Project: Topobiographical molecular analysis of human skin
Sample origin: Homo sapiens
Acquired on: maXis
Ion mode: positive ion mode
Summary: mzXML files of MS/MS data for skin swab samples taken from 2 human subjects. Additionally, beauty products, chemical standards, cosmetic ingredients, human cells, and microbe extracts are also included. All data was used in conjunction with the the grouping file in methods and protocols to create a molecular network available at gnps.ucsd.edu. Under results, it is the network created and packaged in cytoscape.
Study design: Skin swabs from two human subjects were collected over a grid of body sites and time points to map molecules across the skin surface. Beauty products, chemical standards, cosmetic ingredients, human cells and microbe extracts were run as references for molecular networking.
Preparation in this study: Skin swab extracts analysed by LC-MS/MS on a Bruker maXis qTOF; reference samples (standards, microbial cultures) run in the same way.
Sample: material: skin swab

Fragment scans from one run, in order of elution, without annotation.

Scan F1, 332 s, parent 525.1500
105.031[97%] 128.038[60%] 184.073[77%] 185.073[60%] 191.104[62%] 211.150[97%] 249.152[60%] 289.169[65%] 296.230[60%] 361.192[62%] 364.229[65%] 365.191[60%] 365.236[65%] 383.280[90%] 389.109[65%] 507.364[72%] 514.777[65%] 523.339[100%]

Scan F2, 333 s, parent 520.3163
105.030[14%] 124.998[15%] 149.059[18%] 156.034[9%] 157.082[11%] 163.073[13%] 184.071[100%] 185.077[10%] 229.135[8%] 263.231[16%] 293.097[8%] 293.128[9%] 302.152[8%] 369.126[8%] 372.183[10%] 433.267[8%] 486.461[11%] 503.339[9%]

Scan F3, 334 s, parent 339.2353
109.102[3%] 125.094[3%] 139.963[3%] 140.986[2%] 163.073[4%] 191.073[3%] 201.112[2%] 247.313[3%] 249.051[3%] 249.183[3%] 251.114[2%] 280.206[3%] 332.709[3%] 336.980[2%] 337.102[100%] 337.148[5%] 337.229[4%] 337.277[3%]

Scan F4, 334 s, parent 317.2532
105.031[28%] 106.033[7%] 147.116[6%] 149.057[100%] 150.062[17%] 151.065[5%] 155.142[11%] 163.144[5%] 165.123[5%] 175.147[5%] 177.087[12%] 189.162[6%] 246.227[8%] 253.250[8%] 263.234[12%] 279.237[7%] 281.246[8%] 299.255[5%]

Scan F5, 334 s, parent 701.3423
98.977[32%] 105.032[68%] 116.060[34%] 145.100[30%] 163.073[100%] 203.107[29%] 245.219[29%] 251.057[29%] 263.232[41%] 339.248[38%] 343.150[36%] 356.276[39%] 539.315[73%] 540.322[31%] 596.753[32%] 610.361[29%] 667.453[41%] 699.401[51%]

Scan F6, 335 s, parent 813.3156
93.069[31%] 117.062[31%] 131.083[41%] 143.086[100%] 181.098[42%] 210.134[35%] 223.117[36%] 251.174[37%] 337.098[44%] 393.198[43%] 517.233[38%] 523.310[37%] 538.297[39%] 608.020[33%] 620.233[63%] 809.377[42%] 810.487[32%] 811.434[68%]

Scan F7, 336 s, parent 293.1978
97.101[26%] 103.056[29%] 119.084[24%] 123.125[24%] 125.095[25%] 129.050[23%] 151.111[100%] 152.114[25%] 160.998[27%] 167.109[23%] 177.124[35%] 192.138[24%] 197.019[24%] 199.146[24%] 214.963[27%] 223.128[49%] 275.199[28%] 291.143[26%]

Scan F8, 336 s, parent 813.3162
93.069[28%] 105.069[26%] 129.070[48%] 131.084[42%] 143.080[40%] 145.099[40%] 149.058[27%] 182.109[26%] 195.111[37%] 223.143[40%] 251.173[100%] 311.202[40%] 365.126[30%] 394.211[41%] 453.222[28%] 753.304[34%] 764.837[26%] 811.349[36%]

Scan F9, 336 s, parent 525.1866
91.054[83%] 120.091[66%] 121.060[66%] 189.124[74%] 197.014[74%] 233.106[71%] 233.156[66%] 258.038[66%] 261.100[83%] 265.174[66%] 289.984[69%] 321.173[66%] 429.154[80%] 470.281[71%] 471.340[69%] 487.343[100%] 488.304[74%] 523.333[77%]

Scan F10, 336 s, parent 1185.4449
209.124[42%] 235.147[55%] 245.134[47%] 299.173[51%] 383.229[49%] 443.249[56%] 503.273[100%] 563.313[53%] 706.347[45%] 825.371[61%] 885.367[61%] 945.415[66%] 946.409[47%] 1005.426[60%] 1065.443[60%] 1066.454[100%] 1126.474[48%] 1181.534[49%]

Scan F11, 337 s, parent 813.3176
107.049[77%] 121.100[74%] 171.117[77%] 181.094[74%] 205.152[74%] 221.140[81%] 227.075[74%] 229.050[87%] 251.176[81%] 325.190[87%] 351.151[81%] 366.139[81%] 493.255[77%] 573.270[84%] 672.312[97%] 763.310[81%] 811.322[100%] 811.423[100%]

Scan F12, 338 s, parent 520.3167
104.105[60%] 105.033[20%] 105.104[12%] 117.088[61%] 124.997[40%] 149.018[14%] 163.074[81%] 164.077[19%] 166.064[13%] 184.073[100%] 221.118[21%] 323.147[18%] 337.094[12%] 369.138[12%] 502.330[27%] 503.327[15%] 507.494[22%] 517.287[12%]
